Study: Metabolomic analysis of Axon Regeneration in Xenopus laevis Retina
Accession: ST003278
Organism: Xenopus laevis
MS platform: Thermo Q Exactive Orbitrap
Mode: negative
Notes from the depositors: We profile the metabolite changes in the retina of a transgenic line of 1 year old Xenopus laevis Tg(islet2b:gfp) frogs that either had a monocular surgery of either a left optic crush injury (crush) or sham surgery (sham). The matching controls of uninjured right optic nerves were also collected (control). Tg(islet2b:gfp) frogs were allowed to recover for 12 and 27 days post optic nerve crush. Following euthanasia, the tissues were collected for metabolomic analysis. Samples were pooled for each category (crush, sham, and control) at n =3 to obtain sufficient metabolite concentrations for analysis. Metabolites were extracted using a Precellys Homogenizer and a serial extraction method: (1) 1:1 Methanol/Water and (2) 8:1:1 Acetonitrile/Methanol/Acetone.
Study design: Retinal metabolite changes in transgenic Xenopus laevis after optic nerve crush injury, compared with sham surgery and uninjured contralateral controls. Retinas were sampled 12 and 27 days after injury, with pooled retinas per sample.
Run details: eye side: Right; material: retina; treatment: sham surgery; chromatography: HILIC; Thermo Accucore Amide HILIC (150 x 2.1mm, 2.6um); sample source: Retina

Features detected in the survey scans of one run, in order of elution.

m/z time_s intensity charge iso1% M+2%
240.9287 419 3.6e3 - - -
157.0110 419 3.6e3 - - -
215.0325 419 3.4e3 - - -
136.8609 419 3.3e3 - - -
82.9706 422 8.3e3 - - -
172.0873 429 2.6e4 - - -
164.8353 430 2.3e4 - - -
190.9279 430 1.6e4 - - -
132.8668 430 1.4e4 - - -
170.8701 430 1.2e4 - - -
128.9585 430 1.0e4 - - -
134.8639 430 1.0e4 - - -
82.9706 430 9.0e3 - - -
172.8672 430 9.0e3 - - -
180.8990 430 6.7e3 - - -
82.9529 430 4.8e3 - - -
136.8621 430 4.8e3 - - -
248.8871 430 3.4e3 - - -
134.8648 431 7.3e3 - - -
174.9554 431 4.5e3 - - -
80.9736 436 2.6e4 - - -
102.9556 436 1.5e4 - - -
82.9706 436 9.0e3 - - -
92.0058 436 6.6e3 - - -
162.8381 437 1.3e4 - - -
134.8636 438 7.8e3 - - -
132.8668 439 3.0e4 - - -
248.9605 439 2.4e4 - - -
190.9279 439 2.0e4 - - -
134.8639 439 1.7e4 - - -
316.9480 439 9.9e3 - - -
128.9585 439 9.1e3 - - -
180.8990 439 8.0e3 - - -
189.9310 439 7.2e3 - - -
158.8458 439 6.2e3 - - -
104.9527 439 4.7e3 - - -
264.9346 439 4.7e3 - - -
124.0063 440 6.2e3 - - -
127.0002 440 6.1e3 - - -
137.0082 440 6.1e3 - - -
105.0181 440 5.3e3 - - -
160.9146 440 4.6e3 - - -
196.9465 440 4.1e3 - - -
306.9194 440 3.8e3 - - -
166.8324 444 4.4e3 - - -
184.8859 444 3.9e3 - - -
128.8770 444 3.3e3 - - -
172.0873 447 5.2e4 1 10 -
180.9724 447 5.1e4 1 3 -
190.9279 447 3.2e4 - - -
170.8701 447 2.7e4 - - -
208.0643 447 2.3e4 - - -
134.8639 447 2.3e4 - - -
134.8650 447 1.5e4 - - -
316.9480 447 1.1e4 - - -
136.8621 447 1.1e4 - - -
238.9316 447 9.8e3 - - -
210.0613 447 9.8e3 - - -
104.9527 447 8.8e3 - - -
248.8871 447 6.6e3 - - -
146.9377 447 6.5e3 - - -
82.9529 447 6.2e3 - - -
332.9222 447 4.5e3 - - -
172.9406 447 4.4e3 - - -
240.9287 447 3.9e3 - - -
136.8609 447 3.8e3 - - -
228.9027 447 3.8e3 - - -
169.8731 447 3.8e3 - - -
119.9459 447 3.7e3 - - -
262.9763 447 3.1e3 - - -
102.9556 448 2.1e4 - - -
172.8672 448 1.5e4 - - -
170.9435 448 1.3e4 - - -
92.0058 448 7.2e3 - - -
174.9554 448 7.0e3 - - -
129.9747 448 5.2e3 - - -
218.0932 448 5.0e3 - - -
384.9357 448 4.8e3 - - -
179.9021 448 3.9e3 - - -
80.9736 449 2.7e4 - - -
82.9706 449 1.1e4 - - -
102.9556 455 1.9e4 - - -
104.9527 455 7.5e3 - - -
105.0181 456 9.2e3 - - -
80.9736 458 4.8e4 - - -
82.9706 458 1.9e4 - - -
82.9529 458 9.2e3 - - -
158.9902 458 3.6e3 - - -
172.0873 461 5.2e4 - - -
180.9724 461 4.1e4 - - -
132.8668 461 3.9e4 - - -
190.9279 461 3.7e4 - - -
170.8701 461 3.1e4 - - -
134.8639 461 2.5e4 - - -
172.8672 461 2.1e4 - - -
134.8650 461 1.7e4 - - -
180.8990 461 1.5e4 - - -
158.8459 461 1.3e4 - - -
258.9160 461 1.3e4 - - -
136.8621 461 1.2e4 - - -
174.9554 461 9.9e3 - - -
146.9377 461 7.8e3 - - -
326.9036 461 6.9e3 - - -
204.9437 461 6.7e3 - - -
126.8800 461 6.2e3 - - -
182.8961 461 5.9e3 - - -
235.0836 461 5.5e3 - - -
166.8324 461 5.5e3 - - -
127.0002 461 5.1e3 - - -
124.0063 461 4.2e3 - - -
257.9192 461 4.2e3 - - -
128.8771 461 4.2e3 - - -
192.9283 461 3.3e3 - - -
188.9326 461 3.1e3 - - -
180.9724 469 2.4e4 - - -
190.9279 469 1.6e4 - - -
105.0181 469 1.1e4 - - -
82.9528 469 8.6e3 - - -
92.9268 469 4.7e3 - - -
89.0232 469 3.7e3 - - -
94.9238 469 3.4e3 - - -
80.9736 470 4.1e4 - - -
164.8353 470 2.4e4 - - -
80.9736 475 1.8e4 - - -
164.8353 478 3.5e4 - - -
180.9724 478 2.1e4 - - -
190.9279 478 1.5e4 - - -
170.8701 478 1.3e4 - - -
172.8671 478 6.8e3 - - -
134.8638 480 7.7e3 - - -
208.9342 480 5.5e3 - - -
164.9467 480 4.5e3 - - -
96.9589 489 4.7e3 - - -
208.9342 490 5.8e3 - - -
164.8353 492 5.8e4 1 3 10
80.9736 492 4.4e4 - - -
172.0873 492 4.3e4 1 10 -
180.9724 492 4.2e4 1 4 -
190.9279 492 2.9e4 - - -
132.8668 492 2.7e4 - - -
170.8701 492 2.4e4 - - -
102.9556 492 2.2e4 - - -
134.8639 492 1.7e4 - - -
172.8672 492 1.6e4 - - -
82.9706 492 1.4e4 - - -
105.0181 492 1.4e4 - - -
92.0058 492 1.3e4 - - -
158.8459 492 1.3e4 - - -
134.8650 492 1.3e4 - - -
180.8990 492 1.2e4 - - -
258.9160 492 9.1e3 - - -
189.9310 492 8.8e3 - - -
174.9554 492 8.6e3 - - -
136.8620 492 7.3e3 - - -
238.9316 492 6.8e3 - - -
92.9268 492 5.8e3 - - -
384.9357 492 5.2e3 - - -
235.0835 492 5.1e3 - - -
204.9437 492 5.1e3 - - -
248.8871 492 4.8e3 - - -
93.0067 492 4.7e3 - - -
146.9377 492 4.6e3 - - -
89.0231 492 4.4e3 - - -
127.0002 492 4.3e3 - - -
179.9021 492 4.1e3 - - -
196.9465 492 3.9e3 - - -
172.9406 492 3.9e3 - - -
129.9747 492 3.8e3 - - -
264.9346 492 3.5e3 - - -
126.8800 492 3.4e3 - - -
326.9036 492 3.4e3 - - -
169.8732 492 3.4e3 - - -
187.8604 492 3.3e3 - - -
182.8960 492 3.2e3 - - -
94.9238 492 3.1e3 - - -
208.0643 493 2.0e4 - - -
248.9605 493 1.7e4 - - -
170.9435 493 1.2e4 - - -
316.9480 493 8.4e3 - - -
210.0613 493 7.4e3 1 12 -
218.0932 493 4.3e3 - - -
137.0082 493 3.9e3 - - -
242.9434 493 3.6e3 - - -
228.9027 493 3.4e3 - - -
160.8418 494 4.6e4 - - -
189.9310 496 4.5e3 - - -
180.9724 497 2.7e4 - - -
162.8382 501 3.6e4 - - -
80.9735 501 1.7e4 - - -
180.9724 502 2.5e4 - - -
164.8353 502 2.3e4 - - -
102.9556 502 1.8e4 - - -
132.8668 502 1.3e4 - - -
82.9706 502 1.2e4 - - -
105.0181 502 1.2e4 - - -
248.9605 502 1.2e4 - - -
92.0058 502 9.8e3 - - -
82.9528 502 7.5e3 - - -
128.9585 502 7.2e3 - - -
174.9554 502 5.4e3 - - -
92.9268 502 5.2e3 - - -
238.9316 502 4.8e3 - - -
104.9527 502 4.4e3 - - -
316.9481 502 4.2e3 - - -
180.9724 511 3.2e4 - - -
190.9279 511 1.7e4 - - -
170.8701 511 1.6e4 - - -
134.8639 511 1.2e4 - - -
172.8672 511 1.0e4 - - -
170.9435 511 8.2e3 - - -
134.8650 511 8.2e3 - - -
258.9160 511 4.3e3 - - -
172.9406 511 3.1e3 - - -
180.9724 516 4.4e4 - - -
132.8668 516 3.1e4 - - -
248.9605 516 2.0e4 - - -
170.8701 516 1.9e4 - - -
190.9279 516 1.8e4 - - -
105.0181 516 1.8e4 - - -
102.9556 516 1.8e4 - - -
134.8640 516 1.7e4 - - -
158.8459 516 1.2e4 - - -
170.9435 516 1.2e4 - - -
172.8672 516 1.2e4 - - -
128.9586 516 1.1e4 - - -
174.9554 516 9.4e3 - - -
208.9342 516 8.6e3 - - -
180.8990 516 8.0e3 - - -
316.9481 516 7.8e3 - - -
82.9529 516 7.6e3 - - -
166.8324 516 7.5e3 - - -
189.9310 516 6.8e3 - - -
127.0002 516 6.3e3 - - -
104.9527 516 6.2e3 - - -
258.9160 516 6.0e3 - - -
173.0907 516 5.5e3 - - -
113.9878 516 5.4e3 - - -
126.8800 516 4.3e3 - - -
172.9406 516 4.2e3 - - -
257.9191 516 4.1e3 - - -
384.9358 516 3.9e3 - - -
264.9346 516 3.5e3 - - -
158.9902 516 3.4e3 - - -
119.9459 516 3.4e3 - - -
248.8870 516 3.3e3 - - -
179.9021 516 3.3e3 - - -
187.8604 516 3.3e3 - - -
124.0063 516 3.2e3 - - -
218.0932 517 4.8e3 - - -
210.9313 518 4.7e3 - - -
102.9556 519 1.5e4 - - -
208.9342 522 5.5e3 - - -
180.9724 527 5.6e4 - - -
208.0643 527 3.5e4 1 10 29
105.0182 527 2.9e4 - - -
170.8701 527 2.7e4 - - -
248.9605 527 2.5e4 - - -
190.9279 527 2.4e4 - - -
82.9706 527 2.4e4 - - -
134.8639 527 2.2e4 - - -
158.8459 527 1.7e4 - - -
172.8672 527 1.7e4 - - -
92.0058 527 1.6e4 - - -
170.9435 527 1.6e4 - - -
174.9554 527 1.3e4 - - -
316.9481 527 1.1e4 - - -
180.8990 527 1.1e4 - - -
226.9658 527 9.5e3 - - -
127.0002 527 9.2e3 - - -
166.8324 527 8.8e3 - - -
238.9316 527 8.6e3 - - -
92.9268 527 8.5e3 - - -
258.9160 527 8.2e3 - - -
204.9437 527 7.9e3 - - -
218.0932 527 7.6e3 - - -
235.0835 527 6.7e3 - - -
163.8387 527 6.6e3 - - -
137.0082 527 5.8e3 - - -
172.9935 527 5.8e3 - - -
93.0067 527 5.5e3 - - -
119.0339 527 5.2e3 - - -
169.8732 527 5.1e3 - - -
129.9748 527 5.0e3 - - -
94.9239 527 4.8e3 - - -
96.9589 527 4.5e3 - - -
146.9377 527 4.5e3 - - -
84.9499 527 4.4e3 - - -
158.9902 527 4.3e3 - - -
89.0232 527 4.3e3 - - -
262.9764 527 4.3e3 - - -
384.9358 527 4.1e3 - - -
196.9465 527 4.1e3 - - -
179.9021 527 4.0e3 - - -
184.8859 527 4.0e3 - - -
294.9536 527 3.8e3 - - -
421.2270 527 3.8e3 - - -
107.9927 527 3.7e3 - - -
194.9882 527 3.6e3 - - -
264.9346 527 3.6e3 - - -
182.8961 527 3.5e3 - - -
228.9027 527 3.5e3 - - -
242.9435 527 3.5e3 - - -
256.0496 527 3.5e3 - - -
192.9283 527 3.4e3 - - -
136.8610 527 3.2e3 - - -
168.8355 527 3.1e3 - - -
158.9777 528 2.2e4 - - -
136.8621 528 7.2e3 - - -
172.9406 528 4.4e3 - - -
126.8800 528 4.2e3 - - -
248.8871 528 4.0e3 - - -
112.9845 539 4.9e4 - - -
160.8412 539 1.3e4 - - -
105.0181 539 4.5e3 - - -
82.9706 539 3.2e3 - - -
80.9736 542 5.0e4 - - -
180.9724 542 3.6e4 - - -
92.0058 542 1.1e4 - - -
82.9529 542 1.0e4 - - -
258.9161 542 5.7e3 - - -
172.9935 542 5.6e3 - - -
421.2272 542 3.9e3 - - -
194.9882 542 3.2e3 - - -
172.9406 542 3.1e3 - - -
172.0873 543 5.0e4 1 10 -
189.9310 543 6.7e3 - - -
158.9902 543 3.7e3 - - -
208.0643 544 2.1e4 - - -
158.9777 544 2.1e4 - - -
132.8669 544 2.1e4 - - -
248.9606 544 1.7e4 - - -
134.8639 544 1.5e4 - - -
172.8672 544 1.2e4 - - -
170.9435 544 1.1e4 - - -
128.9586 544 1.1e4 - - -
180.8991 544 1.0e4 - - -
210.0614 544 8.3e3 - - -
226.9658 544 8.0e3 - - -
238.9316 544 6.5e3 - - -
316.9482 544 6.4e3 - - -
136.8621 544 5.7e3 - - -
204.9437 544 5.7e3 - - -
119.0339 544 4.9e3 - - -
208.9343 544 4.4e3 - - -
93.0067 544 4.3e3 - - -
184.8859 544 4.0e3 - - -
148.9488 544 3.7e3 - - -
242.9435 544 3.6e3 - - -
218.0932 547 5.8e3 - - -
162.8382 548 2.9e4 - - -
180.9724 552 2.9e4 - - -
127.0002 552 8.3e3 - - -
226.9658 552 6.5e3 - - -
158.9777 553 2.0e4 - - -
132.8669 553 1.9e4 - - -
208.0643 553 1.9e4 - - -
102.9556 553 1.1e4 - - -
210.0614 553 7.3e3 - - -
104.9527 553 4.8e3 - - -
208.9342 553 3.9e3 - - -
179.9021 553 3.3e3 - - -
80.9736 556 4.8e4 - - -
105.0181 556 3.5e4 - - -
82.9706 556 1.6e4 - - -
82.9528 556 9.1e3 - - -
218.0932 556 4.6e3 - - -
92.9268 556 3.8e3 - - -
84.9499 556 3.3e3 - - -
421.2268 556 3.2e3 - - -
91.0009 558 3.7e3 - - -
93.0067 558 3.5e3 - - -
172.0873 560 5.5e4 1 10 -
180.9724 560 4.4e4 - - -
190.9279 560 3.7e4 - - -
170.8701 560 3.6e4 - - -
80.9736 560 3.1e4 - - -
158.9777 560 3.0e4 1 12 -
132.8668 560 2.9e4 - - -
172.8672 560 2.3e4 - - -
134.8639 560 2.2e4 - - -
158.8459 560 1.7e4 - - -
174.9554 560 1.5e4 - - -
204.9437 560 1.4e4 - - -
127.0002 560 1.2e4 - - -
170.9435 560 1.1e4 - - -
258.9160 560 1.1e4 - - -
172.9935 560 8.8e3 - - -
136.8621 560 7.9e3 - - -
235.0835 560 7.4e3 - - -
126.8799 560 7.4e3 - - -
316.9480 560 6.9e3 - - -
146.9377 560 6.7e3 - - -
182.8960 560 6.0e3 - - -
238.9316 560 5.9e3 - - -
208.9342 560 5.7e3 - - -
148.9488 560 5.5e3 - - -
186.8830 560 5.2e3 - - -
187.8604 560 5.1e3 - - -
248.8870 560 5.0e3 - - -
129.9748 560 5.0e3 - - -
